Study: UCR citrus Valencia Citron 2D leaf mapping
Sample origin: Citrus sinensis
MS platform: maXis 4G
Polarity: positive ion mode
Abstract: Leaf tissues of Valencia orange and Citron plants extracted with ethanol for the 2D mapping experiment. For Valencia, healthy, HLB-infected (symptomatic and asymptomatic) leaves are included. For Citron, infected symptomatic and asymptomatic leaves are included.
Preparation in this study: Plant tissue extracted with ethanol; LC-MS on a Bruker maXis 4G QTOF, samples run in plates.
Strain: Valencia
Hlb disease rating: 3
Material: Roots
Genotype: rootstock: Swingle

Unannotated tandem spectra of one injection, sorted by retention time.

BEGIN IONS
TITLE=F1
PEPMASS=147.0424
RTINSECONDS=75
147.0428 100
143.0332 11
135.0427 15
130.0047 11
124.0358 14
120.9951 13
120.0546 13
119.0489 45
91.0509 11
78.9970 11
END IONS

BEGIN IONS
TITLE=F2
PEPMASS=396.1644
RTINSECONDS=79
396.1661 55
394.2361 5
394.1500 5
371.0313 4
353.0257 3
323.0094 3
299.0580 4
290.8712 4
285.0978 4
243.0801 4
235.1110 15
234.1101 100
230.1271 3
216.1016 10
201.0812 3
190.1785 3
190.0852 19
189.0751 10
177.0528 19
175.0625 7
145.0242 3
140.9845 3
END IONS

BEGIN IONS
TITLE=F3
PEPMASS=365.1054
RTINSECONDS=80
347.0949 22
316.0603 20
277.0887 20
249.0567 22
231.0479 57
213.0479 23
203.0806 34
189.0321 18
187.1313 46
185.1208 20
177.0549 20
169.1205 63
146.0587 19
145.0486 100
145.0252 24
133.0982 20
127.0370 97
109.0282 22
105.0136 20
99.0412 33
97.0276 24
85.0260 29
END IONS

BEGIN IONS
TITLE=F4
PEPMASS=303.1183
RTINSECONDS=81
301.1214 7
291.0910 6
285.1173 5
282.9677 8
273.1138 13
259.1014 12
251.0588 5
248.9722 4
236.9260 4
233.0239 4
226.0063 4
220.0998 4
192.9875 4
168.0809 4
166.0710 4
153.0743 4
150.0923 4
138.0607 7
137.0587 100
107.0830 5
107.0491 5
84.0442 4
END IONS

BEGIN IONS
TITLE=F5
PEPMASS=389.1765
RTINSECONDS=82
389.1772 100
387.1627 12
387.0914 7
385.0836 3
381.6650 3
365.0728 7
338.0703 2
300.1144 2
299.0774 2
297.0877 3
279.0752 5
255.0298 2
237.0413 2
227.1284 3
189.0404 2
178.0586 8
177.0532 22
160.9918 2
153.0897 2
145.0269 3
142.0835 2
127.0365 3
END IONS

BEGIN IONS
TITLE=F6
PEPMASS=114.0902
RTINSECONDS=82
114.0902 100
90.9475 23
END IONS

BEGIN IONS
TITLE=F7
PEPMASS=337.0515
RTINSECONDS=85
337.0522 100
335.0759 2
320.1055 2
319.0886 2
319.0612 3
289.9061 2
280.1562 2
280.0059 2
279.0581 3
253.0145 3
217.0747 2
197.1181 2
187.0152 2
186.9925 3
166.0850 2
143.0016 2
127.0308 2
125.0261 2
105.0320 2
99.0719 2
89.0593 2
77.0384 2
END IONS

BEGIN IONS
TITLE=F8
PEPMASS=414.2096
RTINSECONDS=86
414.2139 100
412.1439 24
412.0970 32
396.2017 24
368.1143 15
332.1768 18
289.0863 15
240.0247 14
211.0655 18
207.0673 14
189.1048 17
187.0670 17
177.0521 49
174.0770 34
152.1052 28
146.0303 15
139.1085 16
137.0689 16
136.0640 15
121.0664 21
119.0287 14
87.0068 14
END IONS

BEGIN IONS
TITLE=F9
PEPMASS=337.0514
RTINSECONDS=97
337.0516 100
335.2281 2
335.1415 2
335.0780 2
327.1323 2
319.0477 2
299.1976 2
294.0664 2
252.0879 2
233.0221 2
231.0474 4
227.9203 2
225.0025 2
215.0953 2
215.0148 3
197.0114 1
193.0879 2
154.0568 1
153.0533 3
144.9925 2
85.0267 2
84.0810 2
END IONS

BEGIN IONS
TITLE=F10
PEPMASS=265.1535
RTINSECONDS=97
265.1558 54
252.0913 5
248.9942 10
245.0667 7
242.9945 6
221.0742 6
211.0386 5
206.0899 7
205.0891 9
204.8639 7
194.0980 8
194.0749 5
178.0581 31
178.0261 5
177.0534 100
159.0821 6
146.0597 5
145.0264 33
134.0338 9
120.0405 6
117.0341 9
110.0107 6
END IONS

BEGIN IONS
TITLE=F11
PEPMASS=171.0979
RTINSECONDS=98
171.0994 100
153.1288 11
150.0147 21
149.9763 6
148.0195 5
143.9923 6
139.0418 10
134.9440 7
130.0050 5
127.0290 8
114.9444 5
96.9938 6
88.9538 6
END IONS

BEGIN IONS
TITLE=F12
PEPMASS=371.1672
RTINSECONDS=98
371.1652 100
369.1458 10
327.1570 5
327.1131 5
286.0903 29
269.0884 6
268.0812 44
267.2404 5
253.0687 5
251.0803 8
250.0722 29
232.0551 5
211.0914 5
208.0573 9
177.0488 17
161.1837 5
154.1331 7
148.0463 13
145.0424 6
124.0365 28
106.0275 14
81.0331 6
END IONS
